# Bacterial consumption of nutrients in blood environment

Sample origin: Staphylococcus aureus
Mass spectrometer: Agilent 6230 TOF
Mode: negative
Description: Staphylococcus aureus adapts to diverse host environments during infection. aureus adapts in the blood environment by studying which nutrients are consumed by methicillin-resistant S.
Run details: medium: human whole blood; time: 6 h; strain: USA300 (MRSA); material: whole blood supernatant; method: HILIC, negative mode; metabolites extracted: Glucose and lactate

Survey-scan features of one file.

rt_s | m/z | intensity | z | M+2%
392 | 991.808 | 8.8e3 | 2 | -
392 | 813.853 | 8.8e3 | - | -
392 | 685.864 | 8.4e3 | 1 | -
392 | 1127.782 | 8.2e3 | - | -
392 | 306.917 | 7.3e3 | - | -
392 | 747.490 | 6.6e3 | - | -
393 | 1161.783 | 9.2e3 | 1 | -
393 | 1085.802 | 8.1e3 | - | -
394 | 1093.790 | 9.1e3 | - | -
394 | 923.820 | 8.8e3 | - | -
394 | 643.886 | 6.7e3 | - | -
394 | 658.889 | 6.7e3 | - | -
395 | 1030.813 | 2.4e4 | - | -
395 | 1066.921 | 8.8e3 | - | -
396 | 894.839 | 2.9e4 | - | -
396 | 962.826 | 2.7e4 | - | -
396 | 1098.801 | 2.2e4 | - | -
396 | 1166.789 | 2.1e4 | - | -
396 | 510.880 | 1.0e4 | - | -
396 | 719.859 | 9.6e3 | - | -
396 | 554.903 | 8.3e3 | - | -
396 | 677.879 | 7.3e3 | - | -
398 | 889.826 | 9.2e3 | - | -
398 | 1038.004 | 8.4e3 | - | -
398 | 1187.783 | 7.7e3 | - | -
398 | 759.869 | 6.1e3 | - | -
399 | 793.862 | 1.7e4 | - | -
399 | 1017.815 | 9.8e3 | - | -
399 | 753.852 | 9.4e3 | 1 | -
399 | 651.871 | 9.1e3 | - | -
399 | 779.860 | 9.0e3 | - | -
399 | 983.821 | 8.2e3 | - | -
399 | 1094.791 | 6.3e3 | - | -
400 | 622.890 | 2.9e4 | - | -
400 | 522.913 | 8.1e3 | - | -
401 | 1073.307 | 5.9e3 | - | -
403 | 317.950 | 9.8e3 | - | -
403 | 1175.784 | 7.0e3 | - | -
404 | 949.827 | 8.0e3 | - | -
405 | 1021.626 | 9.3e3 | - | -
406 | 970.818 | 1.5e4 | - | -
406 | 1025.803 | 9.5e3 | - | -
407 | 1106.792 | 1.4e4 | - | -
407 | 111.854 | 7.5e3 | - | -
408 | 1174.780 | 1.2e4 | - | -
409 | 1038.803 | 1.5e4 | 1 | -
409 | 835.350 | 6.8e3 | 2 | -
410 | 902.830 | 1.6e4 | - | -
410 | 1072.794 | 1.1e4 | - | -
411 | 630.882 | 1.9e4 | - | -
411 | 936.819 | 1.3e4 | - | -
411 | 1101.777 | 6.1e3 | - | -
412 | 713.472 | 1.6e4 | 1 | 41
412 | 1067.785 | 6.1e3 | - | -
413 | 698.869 | 2.1e4 | 1 | -
413 | 766.856 | 2.1e4 | 1 | -
413 | 834.843 | 1.9e4 | 1 | -
413 | 800.845 | 1.4e4 | 1 | -
413 | 1140.782 | 1.0e4 | 1 | -
413 | 134.865 | 7.3e3 | - | -
413 | 250.964 | 6.6e3 | - | -
413 | 136.983 | 6.3e3 | - | -
415 | 732.856 | 1.6e4 | - | -
415 | 1080.781 | 1.5e4 | 1 | 22
415 | 868.832 | 1.4e4 | - | -
415 | 1021.615 | 1.0e4 | - | -
415 | 1114.772 | 8.5e3 | - | -
416 | 1012.794 | 1.7e4 | 1 | -
416 | 1182.760 | 9.3e3 | - | -
416 | 979.313 | 6.1e3 | 2 | -
417 | 664.869 | 1.5e4 | 1 | -
417 | 1004.807 | 1.1e4 | 1 | -
417 | 1190.753 | 8.0e3 | 1 | -
418 | 182.983 | 6.5e3 | - | -
418 | 733.363 | 5.9e3 | - | -
419 | 1148.769 | 1.2e4 | 1 | -
419 | 1037.997 | 7.2e3 | - | -
420 | 876.820 | 2.7e4 | - | -
420 | 944.806 | 2.2e4 | - | -
420 | 1046.784 | 9.6e3 | - | -
422 | 978.796 | 9.4e3 | - | -
423 | 774.835 | 1.2e4 | - | -
423 | 809.839 | 9.3e3 | - | -
423 | 1122.763 | 8.6e3 | - | -
423 | 877.827 | 7.8e3 | - | -
425 | 1020.779 | 8.4e3 | - | -
426 | 782.829 | 1.4e4 | - | -
426 | 842.807 | 1.3e4 | - | -
426 | 986.789 | 1.0e4 | 1 | -
426 | 1088.766 | 7.8e3 | - | -
426 | 596.880 | 7.6e3 | - | -
426 | 622.874 | 7.4e3 | - | -
426 | 1156.754 | 7.2e3 | - | -
427 | 850.816 | 1.3e4 | - | -
427 | 1054.776 | 9.6e3 | - | -
427 | 605.876 | 9.1e3 | - | -
427 | 952.791 | 9.0e3 | - | -
428 | 690.862 | 7.6e3 | - | -
429 | 673.863 | 1.0e4 | - | -
429 | 910.808 | 9.7e3 | - | -
430 | 714.842 | 1.6e4 | - | -
430 | 1164.743 | 1.0e4 | - | -
430 | 884.803 | 9.8e3 | - | -
430 | 594.844 | 7.7e3 | - | -
430 | 538.884 | 7.0e3 | - | -
431 | 918.803 | 1.1e4 | - | -
432 | 706.848 | 1.3e4 | - | -
432 | 742.847 | 6.3e3 | - | -
432 | 362.939 | 6.3e3 | - | -
432 | 1038.017 | 6.3e3 | - | -
433 | 1096.755 | 1.2e4 | - | -
433 | 1130.739 | 7.6e3 | - | -
433 | 961.784 | 6.1e3 | - | -
434 | 994.766 | 8.5e3 | 1 | -
436 | 816.814 | 1.1e4 | 1 | -
436 | 638.860 | 1.0e4 | 2 | -
436 | 606.871 | 7.6e3 | - | -
437 | 1021.612 | 9.2e3 | - | -
439 | 1028.768 | 1.4e4 | - | -
439 | 646.855 | 1.3e4 | - | -
439 | 825.810 | 7.7e3 | - | -
439 | 1023.755 | 6.0e3 | - | -
440 | 892.794 | 2.3e4 | - | -
440 | 748.829 | 1.2e4 | 1 | -
440 | 1062.755 | 8.3e3 | - | -
440 | 674.860 | 7.7e3 | - | -
440 | 1138.736 | 7.5e3 | 1 | 54
441 | 960.781 | 1.7e4 | - | -
441 | 1104.738 | 6.6e3 | 1 | -
442 | 926.777 | 8.3e3 | - | -
442 | 250.961 | 5.9e3 | - | -
443 | 537.888 | 7.2e3 | - | -
444 | 1021.644 | 1.1e4 | - | -
445 | 826.809 | 6.7e3 | - | -
447 | 1002.762 | 8.4e3 | - | -
448 | 1070.750 | 8.0e3 | 1 | -
449 | 858.782 | 9.7e3 | - | -
449 | 1038.000 | 7.5e3 | - | -
449 | 1172.725 | 6.5e3 | - | -
450 | 824.806 | 2.9e4 | - | -
450 | 680.841 | 9.7e3 | - | -
450 | 1180.719 | 9.0e3 | - | -
456 | 790.804 | 1.1e4 | - | -
456 | 758.822 | 8.8e3 | - | -
456 | 690.835 | 8.2e3 | - | -
456 | 469.903 | 7.2e3 | - | -
456 | 1012.786 | 7.1e3 | - | -
456 | 1154.711 | 7.0e3 | - | -
458 | 934.776 | 1.0e4 | - | -
458 | 774.810 | 7.7e3 | - | -
459 | 757.823 | 9.2e3 | - | -
459 | 88.005 | 6.5e3 | - | -
460 | 1044.743 | 1.2e4 | - | -
460 | 909.772 | 7.2e3 | - | -
460 | 893.797 | 7.1e3 | - | -
460 | 1146.715 | 6.8e3 | - | -
463 | 638.843 | 8.2e3 | - | -
463 | 111.856 | 7.1e3 | - | -
464 | 976.755 | 1.4e4 | - | -
465 | 774.817 | 7.7e3 | - | -
465 | 136.986 | 6.1e3 | - | -
466 | 910.779 | 6.7e3 | - | -
467 | 866.789 | 1.1e4 | - | -
467 | 1078.729 | 7.5e3 | - | -
467 | 1121.720 | 6.3e3 | - | -
468 | 1196.691 | 7.1e3 | - | -
469 | 832.788 | 8.5e3 | - | -
471 | 900.776 | 8.1e3 | 1 | -
472 | 1022.060 | 6.0e3 | - | -
473 | 884.790 | 6.5e3 | - | -
473 | 1045.745 | 6.1e3 | 1 | -
474 | 470.896 | 7.4e3 | - | -
475 | 1112.729 | 9.5e3 | - | -
475 | 554.858 | 8.2e3 | - | -
476 | 706.830 | 1.0e4 | 1 | -
477 | 798.802 | 1.3e4 | - | -
477 | 1188.701 | 6.6e3 | - | -
479 | 1023.748 | 6.6e3 | - | -
481 | 266.931 | 6.9e3 | - | -
482 | 401.914 | 6.7e3 | - | -
483 | 968.762 | 8.1e3 | - | -
484 | 908.768 | 1.8e4 | - | -
484 | 730.815 | 1.2e4 | - | -
484 | 111.858 | 6.9e3 | - | -
485 | 689.836 | 9.1e3 | - | -
485 | 1052.723 | 6.3e3 | - | -
485 | 1138.717 | 6.0e3 | - | -
486 | 302.003 | 8.4e3 | - | -
486 | 1038.004 | 6.4e3 | - | -
488 | 1128.705 | 1.0e4 | - | -
488 | 977.759 | 6.0e3 | - | -
489 | 764.801 | 8.5e3 | - | -
489 | 621.850 | 7.9e3 | - | -
489 | 1086.725 | 7.1e3 | - | -
489 | 1162.692 | 6.1e3 | - | -
490 | 722.817 | 1.0e4 | - | -
490 | 841.784 | 7.3e3 | - | -
490 | 1010.732 | 6.7e3 | - | -
491 | 1018.739 | 6.9e3 | - | -
492 | 526.856 | 6.5e3 | - | -
493 | 654.830 | 8.2e3 | 1 | -
493 | 773.797 | 8.2e3 | - | -
494 | 111.856 | 8.3e3 | - | -
495 | 840.780 | 2.2e4 | - | -
495 | 662.828 | 1.2e4 | - | -
495 | 992.730 | 1.2e4 | - | -
495 | 1060.717 | 1.0e4 | - | -
495 | 882.765 | 8.4e3 | 1 | -
495 | 402.909 | 7.5e3 | - | -
495 | 950.751 | 7.4e3 | - | -
495 | 747.491 | 6.6e3 | - | -
495 | 984.735 | 6.3e3 | - | -
495 | 458.868 | 6.1e3 | - | -
496 | 746.790 | 1.1e4 | - | -
496 | 1120.714 | 8.5e3 | - | -
497 | 1035.726 | 8.4e3 | - | -
498 | 364.873 | 6.2e3 | - | -
499 | 1094.708 | 6.3e3 | - | -
500 | 706.809 | 1.0e4 | - | -
500 | 622.846 | 9.0e3 | - | -
500 | 696.813 | 8.1e3 | 1 | -
500 | 266.931 | 6.8e3 | - | -
501 | 594.842 | 8.4e3 | - | -
501 | 680.830 | 7.4e3 | - | -
501 | 1144.680 | 7.2e3 | 1 | -
501 | 748.808 | 5.9e3 | - | -
502 | 774.796 | 8.6e3 | - | -
503 | 924.742 | 1.4e4 | - | -
504 | 772.793 | 2.9e4 | - | -
504 | 814.777 | 9.7e3 | 1 | -
504 | 470.896 | 6.5e3 | - | -
504 | 916.745 | 6.3e3 | 1 | -
504 | 553.864 | 6.0e3 | - | -
505 | 704.805 | 3.1e4 | 1 | -
505 | 940.692 | 1.1e4 | - | -
505 | 1026.711 | 6.8e3 | - | -
506 | 637.825 | 6.7e3 | - | -
506 | 857.759 | 6.6e3 | - | -
508 | 1076.696 | 7.0e3 | - | -
508 | 220.935 | 6.2e3 | - | -
508 | 628.809 | 5.9e3 | - | -
509 | 925.745 | 6.1e3 | - | -
510 | 856.755 | 1.8e4 | - | -
510 | 848.760 | 6.3e3 | - | -
511 | 764.789 | 6.5e3 | - | -
512 | 132.922 | 6.4e3 | - | -
514 | 174.086 | 6.5e3 | - | -
515 | 790.773 | 8.7e3 | - | -
515 | 390.880 | 6.2e3 | - | -
516 | 181.978 | 1.1e4 | - | -
516 | 212.958 | 7.6e3 | - | -
516 | 334.922 | 7.1e3 | - | -
518 | 232.026 | 8.2e3 | - | -
518 | 170.943 | 7.9e3 | - | -
518 | 300.015 | 6.8e3 | - | -
518 | 198.012 | 6.7e3 | - | -
518 | 262.907 | 5.9e3 | - | -
520 | 486.869 | 8.3e3 | - | -
520 | 1037.998 | 8.0e3 | - | -
520 | 178.840 | 7.9e3 | - | -
520 | 164.037 | 7.1e3 | - | -
521 | 240.086 | 7.4e3 | - | -
521 | 238.930 | 6.0e3 | - | -
522 | 654.809 | 7.1e3 | - | -
522 | 764.780 | 7.0e3 | - | -
522 | 296.885 | 6.3e3 | - | -
522 | 712.784 | 6.2e3 | - | -
522 | 279.070 | 6.2e3 | - | -
523 | 1017.659 | 3.0e4 | 1 | 26
523 | 958.715 | 6.7e3 | - | -
524 | 939.636 | 2.1e4 | - | -
524 | 940.672 | 1.5e4 | - | -
524 | 941.655 | 9.2e3 | - | -
525 | 678.803 | 1.1e4 | 1 | -
525 | 638.821 | 9.9e3 | - | -
525 | 90.126 | 7.9e3 | - | -
525 | 780.770 | 7.4e3 | - | -
525 | 322.892 | 7.3e3 | - | -
525 | 1035.718 | 6.9e3 | - | -
525 | 1119.707 | 6.2e3 | - | -
525 | 890.733 | 5.9e3 | - | -
526 | 132.866 | 1.1e4 | - | -
526 | 610.817 | 8.8e3 | - | -
526 | 570.831 | 8.3e3 | - | -
526 | 111.857 | 7.6e3 | - | -
526 | 898.740 | 6.8e3 | - | -
526 | 942.707 | 6.5e3 | - | -
526 | 1092.665 | 6.2e3 | 1 | -
526 | 136.861 | 5.9e3 | - | -
527 | 694.778 | 9.3e3 | - | -
527 | 830.752 | 8.1e3 | - | -
527 | 941.665 | 7.5e3 | - | -
527 | 932.710 | 5.9e3 | - | -
528 | 940.679 | 1.4e4 | - | -
528 | 197.959 | 1.4e4 | - | -
528 | 136.986 | 1.1e4 | - | -
528 | 762.765 | 9.9e3 | - | -
528 | 474.842 | 7.7e3 | - | -
528 | 542.830 | 6.9e3 | - | -
529 | 1008.705 | 8.4e3 | - | -
529 | 780.751 | 6.8e3 | - | -
529 | 914.716 | 6.1e3 | - | -
530 | 301.060 | 1.4e4 | - | -
530 | 145.974 | 8.2e3 | - | -
530 | 721.785 | 6.5e3 | - | -
530 | 210.967 | 6.3e3 | - | -
531 | 1021.629 | 1.0e4 | - | -
531 | 182.986 | 8.3e3 | - | -
532 | 636.818 | 3.1e4 | - | -
532 | 788.767 | 2.2e4 | 1 | -
532 | 806.756 | 9.1e3 | - | -
532 | 626.790 | 8.7e3 | - | -
533 | 1024.675 | 8.5e3 | 1 | -
533 | 712.772 | 6.3e3 | - | -
533 | 143.980 | 6.1e3 | - | -
533 | 726.738 | 5.9e3 | - | -
534 | 212.919 | 1.7e4 | - | -
534 | 502.843 | 9.2e3 | - | -
534 | 846.728 | 7.6e3 | - | -
535 | 568.830 | 2.8e4 | - | -
535 | 652.792 | 2.6e4 | - | -
535 | 872.729 | 1.5e4 | - | -
535 | 940.690 | 1.3e4 | - | -
535 | 654.792 | 9.8e3 | - | -
535 | 418.881 | 7.9e3 | - | -
536 | 720.779 | 2.4e4 | - | -
536 | 804.740 | 1.9e4 | 1 | -
536 | 890.698 | 7.6e3 | - | -
537 | 500.843 | 3.2e4 | - | -
537 | 874.757 | 7.9e3 | - | -
538 | 154.975 | 9.9e3 | - | -
538 | 862.697 | 7.0e3 | - | -
538 | 653.798 | 6.1e3 | - | -
539 | 584.804 | 2.9e4 | - | -
539 | 888.698 | 1.5e4 | 1 | -
539 | 738.752 | 9.6e3 | - | -
539 | 794.711 | 8.3e3 | - | -
540 | 574.778 | 9.0e3 | - | -
540 | 145.962 | 7.7e3 | - | -
541 | 956.688 | 1.1e4 | - | -
541 | 182.990 | 7.3e3 | - | -
541 | 1040.648 | 6.6e3 | 1 | -
541 | 669.772 | 6.1e3 | - | -
542 | 736.753 | 2.4e4 | - | -
542 | 820.714 | 2.0e4 | - | -
542 | 972.661 | 1.0e4 | - | -
542 | 1056.621 | 7.7e3 | - | -
542 | 974.661 | 7.4e3 | - | -
542 | 796.712 | 6.3e3 | - | -
542 | 702.744 | 5.9e3 | - | -
543 | 904.675 | 1.4e4 | - | -
544 | 752.726 | 2.3e4 | - | -
544 | 812.706 | 6.8e3 | - | -
544 | 1023.624 | 6.7e3 | - | -
545 | 906.675 | 9.3e3 | 1 | 43
545 | 821.718 | 6.0e3 | - | -
546 | 668.766 | 2.7e4 | - | -
546 | 822.715 | 9.5e3 | - | -
546 | 685.745 | 6.8e3 | - | -
547 | 1023.605 | 5.9e3 | - | -
548 | 1019.653 | 6.6e3 | - | -
548 | 837.692 | 6.5e3 | - | -
549 | 602.778 | 1.2e4 | - | -
549 | 940.646 | 1.2e4 | 1 | -
549 | 434.855 | 1.0e4 | - | -
549 | 1072.598 | 7.9e3 | - | -
549 | 1140.579 | 6.7e3 | - | -
550 | 936.628 | 9.4e3 | - | -
550 | 702.728 | 7.3e3 | - | -
550 | 753.732 | 7.0e3 | - | -
551 | 852.663 | 1.3e4 | - | -
551 | 922.653 | 9.4e3 | - | -
551 | 1006.615 | 7.7e3 | - | -
551 | 828.678 | 7.0e3 | - | -
551 | 660.751 | 6.7e3 | - | -
551 | 1074.600 | 6.3e3 | - | -
552 | 532.791 | 2.5e4 | - | -
552 | 920.652 | 1.5e4 | - | -
552 | 988.636 | 9.6e3 | - | -
553 | 516.817 | 3.2e4 | - | -
553 | 518.817 | 1.1e4 | - | -
553 | 854.669 | 9.5e3 | - | -
554 | 298.880 | 9.4e3 | - | -
554 | 466.803 | 6.0e3 | - | -
555 | 684.739 | 2.4e4 | - | -
555 | 768.701 | 1.9e4 | 1 | -
555 | 534.791 | 1.1e4 | - | -
555 | 382.841 | 7.4e3 | - | -
556 | 130.957 | 2.8e4 | - | -
556 | 464.804 | 1.4e4 | - | -
556 | 700.714 | 1.3e4 | 1 | -
556 | 754.728 | 1.2e4 | - | -
556 | 702.723 | 9.2e3 | - | -
556 | 990.636 | 8.4e3 | - | -
556 | 878.675 | 7.5e3 | 1 | -
556 | 870.655 | 6.9e3 | - | -
556 | 844.659 | 6.9e3 | - | -
556 | 896.658 | 6.6e3 | - | -
557 | 366.868 | 1.2e4 | - | -
557 | 1022.600 | 1.1e4 | - | -
